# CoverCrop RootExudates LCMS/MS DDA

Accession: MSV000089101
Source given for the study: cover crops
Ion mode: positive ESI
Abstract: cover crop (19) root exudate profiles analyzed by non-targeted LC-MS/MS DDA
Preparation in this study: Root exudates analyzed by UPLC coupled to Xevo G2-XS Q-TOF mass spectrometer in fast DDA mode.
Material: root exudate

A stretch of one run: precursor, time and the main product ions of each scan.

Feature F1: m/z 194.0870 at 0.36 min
58.0637 3
106.9632 4
107.0488 100
108.0536 4
109.9300 5
111.9410 3
117.0377 5
118.0479 5
121.0912 3
135.0387 18
135.0468 78
135.0827 3
136.0505 5
136.9183 3
144.0783 13

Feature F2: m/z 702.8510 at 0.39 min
90.9727 1
158.9660 5
226.9510 100
227.9546 2
294.9401 15
362.9248 95
363.9231 2
363.9389 2
430.9117 48
431.9113 3
498.9003 4
566.8885 1
634.8785 1

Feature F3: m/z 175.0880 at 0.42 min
68.0093 8
70.0641 100
70.0701 61
71.0469 4
71.0734 5
72.9846 5
97.0347 4
106.9907 6
116.0726 12
116.9812 5
120.9401 8
131.0948 6
138.9472 32
138.9554 54
139.9431 5
139.9504 5
146.0943 4
158.0981 7
175.0863 4

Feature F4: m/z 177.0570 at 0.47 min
56.0490 14
57.0546 6
65.0355 4
65.0413 5
72.0447 81
72.0738 4
74.0586 7
76.0409 7
84.0438 14
85.0294 4
91.0533 100
91.0615 22
94.9430 4
96.9874 4
102.0566 8
117.9293 4
117.9794 5
118.0465 12
118.0510 5
119.0461 11
119.0532 16
119.0579 7
133.0466 6
160.1158 10

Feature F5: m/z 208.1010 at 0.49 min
77.0387 9
79.0531 11
84.9607 92
84.9673 21
104.0618 16
105.0685 11
106.0721 6
107.0334 14
107.0491 82
107.0604 19
108.0574 11
113.0208 6
120.9539 6
121.0248 5
122.0326 6
124.0684 5
124.0809 10
124.0906 17
131.0524 17
131.0584 7
135.0444 10
148.9542 15
149.0584 100
149.1061 5
149.1136 5
150.0316 11
150.0610 14
150.0712 8

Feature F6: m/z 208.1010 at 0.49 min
77.0431 5
79.0540 3
84.9590 100
98.0558 4
103.0129 4
103.0595 16
105.0659 6
105.0749 9
106.9543 3
107.0485 100
108.0551 7
118.0056 3
120.0809 3
120.9532 6
121.0638 4
134.0945 4
149.0608 56
150.0657 6
159.0181 4
159.0268 5
163.0235 8
163.1217 5
167.1187 4

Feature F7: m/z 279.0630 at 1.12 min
173.0551 2
201.0465 100
202.0417 2
202.0551 10

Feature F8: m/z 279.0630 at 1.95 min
77.0416 1
173.0620 3
201.0468 100
202.0517 5

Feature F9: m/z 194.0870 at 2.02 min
77.0379 4
107.0487 100
107.0544 57
108.0582 11
135.0451 80
136.0499 5

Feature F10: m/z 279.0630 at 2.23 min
154.9920 1
173.0530 2
183.0392 2
201.0479 100
202.0515 10

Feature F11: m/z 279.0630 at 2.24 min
128.0651 1
173.0476 2
173.0577 3
201.0473 100
202.0477 7
202.0603 5

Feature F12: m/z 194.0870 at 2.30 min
70.9782 5
77.0318 4
77.0405 7
99.0854 3
107.0405 9
107.0499 40
107.0549 15
108.0615 8
111.9547 7
135.0459 100
166.0718 5

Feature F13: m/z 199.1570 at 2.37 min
55.9361 9
60.9877 6
71.9341 18
72.9369 30
72.9431 21
72.9869 22
81.0034 6
95.0360 8
96.9652 75
107.9512 8
113.9639 12
113.9746 11
116.9267 8
116.9767 100
117.9315 12
117.9394 6
122.9501 6
122.9576 9
128.0621 6
138.9686 6

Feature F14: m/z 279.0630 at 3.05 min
173.0531 2
201.0466 100
202.0528 11

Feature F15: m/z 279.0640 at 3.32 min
171.0447 1
173.0505 2
173.0612 2
201.0482 100
202.0527 11

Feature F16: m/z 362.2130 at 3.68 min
166.1612 100
237.1091 80
257.0527 72

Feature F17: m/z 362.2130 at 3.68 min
139.0382 100
187.0801 45
195.0327 70
203.0544 45
223.1035 50
224.1674 45
234.8854 45
234.9276 50
242.9623 45
245.8195 45
294.3017 45
344.2268 58

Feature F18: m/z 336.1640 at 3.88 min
108.0625 40
124.0925 83
137.9540 64
143.0909 87
166.9588 38
172.0929 91
188.1258 68
191.0628 40
206.9760 38
208.9049 47
209.0494 38
213.1116 100
231.1336 43
248.9743 40
295.1658 38
319.1514 45
319.2186 47

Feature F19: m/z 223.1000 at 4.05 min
93.9706 5
96.9316 4
96.9381 16
97.9441 4
97.9513 14
97.9713 100
100.9328 5
107.9686 7
110.0056 5
119.0935 12
132.0245 5
133.0975 5
135.0365 5
136.9341 7
137.0402 4
137.9697 7
140.9615 10
141.9321 9
141.9417 14
141.9609 5
148.0800 4
148.9562 9
161.1190 5
165.0286 11
165.1056 10

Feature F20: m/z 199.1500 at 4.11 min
55.9373 38
71.9293 11
72.9343 9
72.9384 8
72.9807 6
72.9878 46
73.9493 8
89.9274 6
89.9387 25
90.0303 6
94.9796 5
95.0859 5
96.9605 31
96.9644 16
113.9600 6
116.9777 100
117.0737 6
117.9325 30
117.9402 17
140.9603 12
143.0856 10
173.1255 11
185.1172 6

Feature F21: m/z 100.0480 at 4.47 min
58.0290 82
98.0600 100

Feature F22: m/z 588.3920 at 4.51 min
112.8922 64
244.9868 100
312.7626 77
349.9035 49
417.9729 49
501.0568 90
502.8855 54
510.2155 51
570.8000 62

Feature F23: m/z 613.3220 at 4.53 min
301.0727 7
322.9400 8
358.0612 6
393.2929 4
426.0171 6
428.9400 7
440.8557 4
457.7952 4
472.6851 4
500.0013 7
518.8796 6
521.0692 4
536.8312 9
613.3283 100

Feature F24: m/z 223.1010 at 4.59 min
51.9402 5
56.9371 5
96.9339 6
96.9401 7
97.9461 18
97.9681 100
97.9771 17
100.9248 9
100.9304 9
100.9353 4
109.0119 5
121.0886 4
122.9509 4
137.9662 4
140.9565 7
141.9339 10
146.1014 5
150.0405 6
189.0686 6

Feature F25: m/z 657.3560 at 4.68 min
226.0482 2
235.8565 2
353.0874 2
389.0266 2
441.9347 3
452.7649 2
452.9836 2
453.7288 4
520.0981 2
529.6119 2
538.8079 2
657.3649 100

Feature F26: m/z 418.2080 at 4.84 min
81.0721 18
116.0781 21
116.0849 37
134.0511 20
135.0810 100
138.9700 22
144.9931 21
167.9871 19
204.0859 19
209.1146 39
244.0894 21
255.9662 30
267.0183 25
288.0381 20
298.0741 32
336.0201 18
355.0727 18
376.2155 74
377.2090 26

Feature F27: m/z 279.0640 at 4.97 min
128.0641 1
173.0534 7
174.0638 1
201.0467 100
202.0527 11

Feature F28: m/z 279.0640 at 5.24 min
85.9784 1
122.9991 1
171.0403 1
173.0514 3
173.0607 1
201.0465 100
202.0503 11

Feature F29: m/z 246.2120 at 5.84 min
70.0650 56
85.1010 3
88.0766 100
89.0788 11
98.0956 3
102.0895 26
102.0960 18
106.0846 77
106.0943 15
124.0861 12
124.0915 5
131.0892 5
146.8954 6
147.0349 3
157.1007 3
164.9087 3
182.0677 3
184.2066 21
197.8041 4
200.9762 4
202.2131 23
202.2244 10
203.2232 6
228.0832 6
228.1572 3
228.2331 68
229.2386 7
229.2525 3

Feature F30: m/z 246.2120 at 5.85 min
57.0690 2
58.0616 2
60.0418 3
70.0651 33
70.0732 10
71.0858 3
85.1013 2
85.1072 6
86.0670 9
88.0776 100
89.0785 3
102.0922 49
102.0991 8
104.0774 2
106.0869 59
107.0905 11
124.0882 20
133.0843 3
137.0036 3
144.9378 2
145.1040 2
163.1079 2
170.0261 2
184.2100 2
202.2177 6
228.2300 38
228.2417 57
229.2412 14

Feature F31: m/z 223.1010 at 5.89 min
56.9433 4
93.0708 4
93.9748 14
93.9805 6
94.9387 5
96.9427 19
96.9726 14
97.9442 12
97.9690 100
100.8904 4
100.9270 4
100.9338 16
107.0489 4
109.0637 4
109.0992 5
120.9539 4
122.9457 9
124.9030 9
135.1169 5
136.9972 5
137.0880 4
137.9598 4
139.0610 4
140.9607 4
141.9389 4
142.9030 6
158.1131 5
165.0745 7

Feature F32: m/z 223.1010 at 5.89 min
75.0256 6
96.9422 14
96.9752 5
97.9691 100
99.0438 6
99.9298 6
99.9396 5
100.9304 9
100.9355 21
101.9531 7
108.9935 7
111.0806 6
117.0310 8
122.9571 11
137.9606 5
137.9651 11
140.9611 12
142.9596 5
148.0947 16
183.0518 5

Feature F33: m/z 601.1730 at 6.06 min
300.9246 91
313.9828 40
324.1846 33
335.7875 33
351.0073 36
353.7777 36
365.1179 71
371.1410 53
384.4352 51
388.2103 40
400.0555 60
403.8640 35
411.0829 35
414.1223 40
499.8157 100
520.8731 35
537.7621 38
544.1841 60
567.4042 89

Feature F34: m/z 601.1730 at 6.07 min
277.0710 36
323.1883 30
339.7533 27
433.0813 33
453.9350 100
486.3444 32
506.9393 30
508.9460 35
513.1436 36
514.7880 35
560.2268 38
568.9597 47

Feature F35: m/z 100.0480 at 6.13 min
58.0318 100
98.0632 62

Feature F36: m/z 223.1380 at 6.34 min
56.9435 6
77.0382 5
81.0660 5
85.9478 9
91.0439 5
91.0562 6
93.9823 8
94.0638 5
96.9319 5
96.9409 7
97.0312 5
97.9407 5
97.9504 10
97.9644 27
97.9705 100
97.9775 23
100.9334 14
105.0689 17
125.0278 5
126.0732 13
139.0895 7
140.9600 5
141.9638 13
141.9704 7
149.0466 5
159.1177 5
204.0990 8
205.1348 10

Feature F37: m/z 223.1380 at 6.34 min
85.9432 4
91.0626 5
93.0694 7
96.0048 6
96.9440 7
96.9752 4
97.9478 15
97.9681 100
97.9933 3
99.9391 5
99.9443 7
100.0046 4
100.9291 7
103.0498 5
109.0656 5
121.9499 4
122.9486 5
122.9569 4
123.0833 4
132.9932 3
137.9656 10
141.9281 4
141.9384 20
141.9587 6
145.0978 4
149.0237 5
195.1075 4
206.8303 5

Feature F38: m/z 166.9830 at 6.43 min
77.9870 16
84.9583 100
84.9636 54
85.9641 4
91.0568 3
97.0763 3
122.0926 6
127.0578 3
139.0556 9
151.0075 4
152.0692 3

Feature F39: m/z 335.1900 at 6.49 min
105.0718 31
120.9970 29
123.0488 32
124.9555 40
135.1061 34
167.9985 29
168.0451 42
209.0251 40
209.1165 29
209.8775 34
215.1407 34
216.0891 44
217.0496 31
217.0967 65
233.1671 34
253.1255 61
256.9531 37
263.1570 29
277.1790 100
291.0406 34
291.1512 29
316.8018 34
317.2181 39
317.2460 31
318.2373 32

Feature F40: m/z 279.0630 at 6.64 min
122.9974 1
171.0365 1
173.0522 4
201.0466 100
202.0548 11

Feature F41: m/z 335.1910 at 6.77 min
84.9617 18
95.0916 23
124.9877 19
125.0653 44
162.8723 18
189.1511 23
193.1251 21
209.0849 19
217.0455 20
217.2212 61
233.0461 24
235.1240 21
235.1368 27
235.9008 19
251.1934 39
253.1214 66
254.1215 35
262.8960 18
264.9992 24
295.1837 52
317.1992 36
317.2194 100
318.2103 21

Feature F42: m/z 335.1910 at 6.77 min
111.0440 24
134.9875 22
141.0238 39
165.0485 23
185.0415 22
212.8272 18
249.8681 20
253.0734 42
253.1104 54
254.1340 50
263.1610 33
277.1190 26
278.1733 22
294.1028 21
295.1727 18
317.1975 56
317.2093 100
318.2141 25
329.9072 18

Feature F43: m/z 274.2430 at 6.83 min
70.0657 35
83.0512 83
97.0605 29
102.0937 70
102.1007 62
106.0826 83
123.0449 32
124.0876 46
133.0527 35
147.0848 37
147.9209 32
148.9128 35
175.9235 29
192.9499 43
221.0655 52
230.2519 70
256.2634 100

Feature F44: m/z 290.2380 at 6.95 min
60.0477 2
67.0557 3
88.0756 16
88.9511 2
107.0471 2
116.1158 6
118.0897 10
135.1164 2
147.0463 2
150.0624 2
167.0438 3
208.1097 2
208.9087 2
209.0934 5
212.2367 3
213.8891 2
228.2405 2
242.2493 100
243.2487 13
243.2665 5
249.0980 2
272.2566 3

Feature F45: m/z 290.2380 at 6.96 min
83.0596 4
88.0726 22
88.0792 31
95.0558 6
95.0907 9
118.0861 27
119.0856 4
122.0782 4
122.0849 5
129.0169 4
143.0810 5
147.1200 4
159.1181 4
167.0406 6
173.0407 8
184.2051 4
191.0486 8
210.2156 8
214.2170 6
215.0837 4
217.0863 4
222.0668 4
242.2440 88
242.2558 100
243.2466 10
245.1094 5
254.2295 5
272.2635 13

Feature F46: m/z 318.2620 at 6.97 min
88.0705 5
129.0169 5
150.1176 6
161.9510 6
187.1428 7
205.0878 8
237.1421 25
240.1724 5
249.8596 6
249.8766 9
253.8067 5
256.0864 5
256.2655 100
257.2634 12
275.1063 5
300.2836 5
301.2391 7

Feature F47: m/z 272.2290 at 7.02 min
58.0650 2
70.0645 5
72.0792 4
86.0603 12
86.0691 9
100.0753 22
100.0811 8
101.0820 7
104.0682 2
108.0837 2
118.0870 5
121.0270 2
137.9711 3
158.9830 2
159.9621 2
162.9211 4
167.0417 2
190.0308 2
224.2403 2
226.9280 2
228.0558 2
230.1491 2
232.1446 3
254.2495 100
255.2506 20

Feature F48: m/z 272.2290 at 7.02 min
86.0617 22
87.0707 2
100.0743 29
100.0823 45
100.9089 2
104.0707 3
106.9981 2
117.0685 2
118.0858 8
119.0888 3
138.1601 3
145.9736 2
148.0683 2
148.0840 2
149.0711 2
161.1310 2
198.1268 3
212.1840 2
212.2357 2
254.2487 100
255.2507 18
258.1314 3
266.8928 3

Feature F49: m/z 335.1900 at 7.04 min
69.0721 25
101.9656 18
136.0456 17
154.1358 17
160.0430 17
167.0760 19
194.9736 20
203.1011 17
207.0996 17
211.0976 22
219.1526 17
221.1126 17
221.1495 18
235.1419 39
235.1641 34
253.1075 18
253.1169 20
254.1204 20
277.1654 18
278.1795 27
295.1066 28
295.1249 17
317.1874 20
317.2083 100
318.1858 17

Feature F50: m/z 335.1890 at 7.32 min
94.9662 72
120.8925 100
138.9959 76
154.0417 88
164.9303 76
178.0948 76
181.0256 96
211.0480 76
214.1366 72
277.1600 84
278.1806 76
295.1101 80

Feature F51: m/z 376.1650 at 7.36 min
84.9642 8
95.0859 4
189.0370 4
211.0817 3
215.0957 100
216.1061 4
219.1440 5
233.1152 4
248.2881 4
252.0778 4
261.1518 3
264.0869 5
277.1836 4
278.8515 5
289.1179 4
330.0659 4
331.1889 7
335.1648 4
358.3119 4
